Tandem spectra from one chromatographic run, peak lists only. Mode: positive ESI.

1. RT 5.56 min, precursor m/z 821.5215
96.079 2.31%
218.102 2.20%
321.244 2.83%
323.257 16.81%
324.265 7.80%
364.234 2.09%
445.272 2.17%
456.336 2.06%
552.004 2.20%
635.377 2.06%
819.403 3.21%
819.483 8.79%
819.515 11.56%
821.531 100.00%

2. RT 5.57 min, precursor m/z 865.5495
230.126 3.20%
246.092 3.97%
271.117 3.24%
275.198 3.68%
289.144 3.49%
309.049 3.29%
323.262 9.01%
324.268 10.41%
351.186 3.53%
400.968 3.92%
403.121 3.34%
745.514 3.53%
863.554 11.04%
865.553 100.00%

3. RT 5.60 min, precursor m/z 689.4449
99.041 4.76%
139.110 4.82%
171.117 4.52%
277.086 5.69%
304.134 5.17%
321.225 4.58%
323.259 10.45%
365.150 5.69%
382.083 4.17%
432.174 4.99%
569.401 23.78%
623.819 5.99%
687.428 26.78%
689.443 100.00%

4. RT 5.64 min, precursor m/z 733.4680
132.050 9.15%
142.939 10.26%
261.147 9.64%
319.218 15.21%
323.258 12.61%
324.263 9.02%
363.096 10.38%
371.151 9.39%
401.152 9.89%
425.197 9.02%
437.181 25.95%
731.387 12.73%
731.459 31.76%
733.463 100.00%

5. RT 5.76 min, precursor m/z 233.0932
105.068 5.28%
136.078 4.17%
144.080 6.32%
178.079 4.17%
178.094 5.13%
189.118 4.84%
192.102 24.63%
193.069 4.46%
204.101 36.91%
205.099 12.27%
206.114 6.92%
218.118 46.58%
219.125 100.00%
220.131 8.48%

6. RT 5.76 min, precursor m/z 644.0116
151.073 20.32%
195.123 23.07%
201.053 28.86%
242.904 20.06%
245.226 26.10%
305.259 23.35%
319.226 20.61%
325.272 100.00%
326.278 26.66%
331.181 20.06%
347.207 21.42%
385.142 20.61%
641.379 45.04%
644.014 58.79%

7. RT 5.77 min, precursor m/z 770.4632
130.086 6.11%
136.073 11.77%
146.116 15.97%
198.125 7.62%
226.120 12.89%
309.181 10.25%
370.176 6.11%
398.295 9.75%
517.250 7.28%
534.292 9.58%
535.297 5.77%
607.312 6.50%
675.433 8.85%
770.467 100.00%

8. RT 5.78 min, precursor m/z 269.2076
105.034 24.95%
136.119 7.68%
140.054 8.31%
163.090 8.21%
167.061 58.64%
167.093 8.95%
185.070 100.00%
186.078 8.74%
194.070 29.20%
195.085 16.20%
197.093 8.10%
208.090 10.98%
210.149 8.21%
213.062 8.53%

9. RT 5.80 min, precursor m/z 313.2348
96.092 6.02%
119.088 9.50%
147.077 5.17%
157.059 6.73%
171.010 5.32%
173.097 10.28%
187.111 57.47%
189.128 6.16%
209.140 6.45%
213.128 12.05%
237.130 5.67%
251.179 7.73%
293.210 5.39%
313.235 100.00%

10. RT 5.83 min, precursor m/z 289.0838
105.034 7.84%
125.078 6.11%
132.092 7.23%
162.127 7.03%
180.029 6.93%
203.109 11.00%
217.163 6.41%
219.027 7.64%
226.092 7.74%
233.160 21.79%
249.187 100.00%
250.197 9.47%
269.261 6.41%
284.075 7.84%

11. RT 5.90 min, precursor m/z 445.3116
107.086 2.14%
170.152 1.17%
178.077 1.24%
194.055 1.37%
198.115 1.16%
213.055 2.28%
215.083 1.30%
216.148 1.28%
310.274 1.44%
385.190 1.23%
443.167 25.51%
443.224 1.12%
443.277 1.35%
445.314 100.00%

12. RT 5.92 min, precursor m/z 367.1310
130.064 7.43%
133.097 6.60%
136.077 6.13%
173.130 6.13%
195.017 6.37%
198.047 9.91%
205.091 9.31%
216.101 10.14%
247.070 100.00%
248.074 16.15%
299.165 7.78%
313.313 11.20%
319.136 7.90%
334.187 8.14%

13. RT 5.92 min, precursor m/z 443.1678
97.101 8.63%
121.103 10.75%
131.978 13.01%
135.117 9.16%
137.013 10.49%
177.111 9.03%
204.117 8.76%
262.263 10.10%
274.174 8.23%
279.256 8.37%
298.159 11.82%
325.047 9.16%
404.269 9.83%
443.171 100.00%

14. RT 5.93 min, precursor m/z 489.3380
99.079 1.84%
121.046 1.90%
136.121 2.01%
175.029 1.95%
193.105 1.87%
264.094 2.10%
337.239 1.87%
347.148 1.72%
347.191 1.81%
374.166 1.90%
487.190 2.13%
487.245 2.13%
487.350 6.84%
489.344 100.00%

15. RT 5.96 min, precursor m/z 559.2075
289.118 10.58%
290.116 2.06%
291.093 100.00%
292.099 18.36%
293.096 2.01%

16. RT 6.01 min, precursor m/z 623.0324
289.942 7.64%
331.952 11.21%
351.956 6.40%
393.969 19.30%
413.976 13.33%
415.972 14.28%
455.990 19.06%
457.983 6.36%
475.994 17.08%
477.991 36.90%
540.007 97.47%
541.011 11.00%
558.017 36.31%
623.034 100.00%

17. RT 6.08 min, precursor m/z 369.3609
97.079 8.07%
114.107 55.18%
115.116 15.87%
139.119 8.88%
171.017 10.58%
309.284 11.03%
309.323 24.57%
310.311 100.00%
311.310 15.70%
312.319 7.98%
327.342 8.16%
345.213 8.43%
352.329 43.04%
369.358 79.39%

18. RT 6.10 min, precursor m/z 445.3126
112.081 58.80%
134.098 53.65%
142.950 61.01%
149.033 100.00%
172.947 63.95%
179.052 66.16%
189.180 52.18%
221.009 54.39%
250.050 61.01%
310.310 53.65%
412.306 55.86%
419.177 82.34%
419.205 86.02%
443.241 71.31%

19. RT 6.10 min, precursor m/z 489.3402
105.028 37.20%
140.077 33.82%
142.129 37.20%
159.003 46.35%
183.099 32.36%
342.957 34.76%
401.184 42.97%
420.143 36.22%
445.185 38.14%
486.183 40.57%
487.163 39.12%
487.220 100.00%
487.266 84.53%
487.372 57.47%

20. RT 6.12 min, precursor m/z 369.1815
114.106 20.81%
116.112 9.94%
156.100 9.52%
171.016 7.97%
221.215 7.87%
239.230 10.66%
266.129 8.39%
271.114 10.77%
309.324 13.66%
310.313 100.00%
311.311 30.96%
352.332 22.16%
352.381 8.18%
369.182 16.46%

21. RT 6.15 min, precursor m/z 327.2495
103.052 12.30%
105.035 11.78%
117.037 3.20%
131.049 33.20%
132.060 3.83%
136.061 2.98%
172.105 2.84%
181.101 4.71%
191.089 8.17%
209.094 100.00%
210.081 4.23%
253.150 2.98%
325.307 2.84%
327.246 12.78%

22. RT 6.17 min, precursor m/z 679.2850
127.078 7.18%
150.073 5.62%
193.055 8.42%
197.110 5.54%
263.197 5.62%
323.251 5.69%
351.134 100.00%
351.195 11.00%
352.133 27.86%
352.194 5.69%
371.159 9.12%
400.193 6.24%
401.257 5.62%
675.449 8.03%

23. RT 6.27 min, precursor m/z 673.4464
203.046 9.79%
206.100 7.32%
220.098 8.40%
221.056 14.15%
321.139 17.41%
337.114 8.11%
365.217 11.27%
421.230 70.12%
422.232 14.05%
670.421 13.45%
671.320 7.42%
671.395 12.07%
671.437 18.59%
673.444 100.00%

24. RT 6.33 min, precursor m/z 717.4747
144.097 1.12%
307.263 6.17%
308.266 3.16%
317.198 1.74%
319.164 1.21%
348.267 1.12%
351.185 1.33%
351.224 1.12%
385.187 1.24%
414.268 1.21%
421.225 1.24%
714.447 2.81%
715.444 4.86%
717.473 100.00%

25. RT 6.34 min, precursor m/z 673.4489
125.087 29.75%
148.116 35.95%
180.110 30.98%
257.146 29.75%
290.148 30.15%
307.268 61.55%
327.192 36.77%
348.177 33.04%
375.194 29.32%
377.124 34.29%
385.173 30.98%
498.797 30.15%
671.284 30.15%
671.443 100.00%

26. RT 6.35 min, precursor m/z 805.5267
105.026 1.46%
133.068 1.53%
163.083 1.76%
177.111 2.47%
221.130 1.44%
307.264 9.03%
308.256 4.28%
308.288 1.51%
351.296 1.58%
365.202 2.09%
366.143 1.43%
461.203 1.44%
463.140 2.80%
805.527 100.00%

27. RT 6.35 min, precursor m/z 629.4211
109.103 3.12%
159.118 2.50%
171.121 2.95%
173.040 2.50%
305.142 3.58%
307.263 5.55%
318.191 2.85%
328.162 2.50%
331.167 3.23%
335.135 2.95%
595.436 3.75%
627.423 4.58%
627.447 5.00%
629.430 100.00%

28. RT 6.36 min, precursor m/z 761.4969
135.116 0.81%
227.083 0.70%
271.234 0.82%
289.249 1.42%
307.264 3.43%
308.271 1.55%
309.273 1.03%
385.175 1.77%
417.314 0.74%
463.144 1.56%
463.258 0.70%
481.150 0.79%
759.488 1.68%
761.502 100.00%

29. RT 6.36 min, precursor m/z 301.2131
99.023 5.99%
123.081 5.74%
127.075 6.65%
159.114 6.90%
167.062 20.39%
167.979 5.99%
185.039 8.48%
185.071 100.00%
186.082 16.39%
187.191 6.49%
212.139 9.81%
215.167 6.24%
225.155 5.74%
286.115 14.39%

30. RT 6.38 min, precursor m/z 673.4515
133.094 0.82%
180.099 0.99%
275.106 1.07%
289.261 0.63%
301.136 2.21%
307.259 4.38%
308.269 1.68%
309.274 0.73%
392.188 0.93%
393.176 0.84%
395.192 1.00%
396.161 0.68%
671.397 0.85%
673.446 100.00%

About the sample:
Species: Actinomycetes
Dataset: T ISH SEVEN STRAIN MODELLING
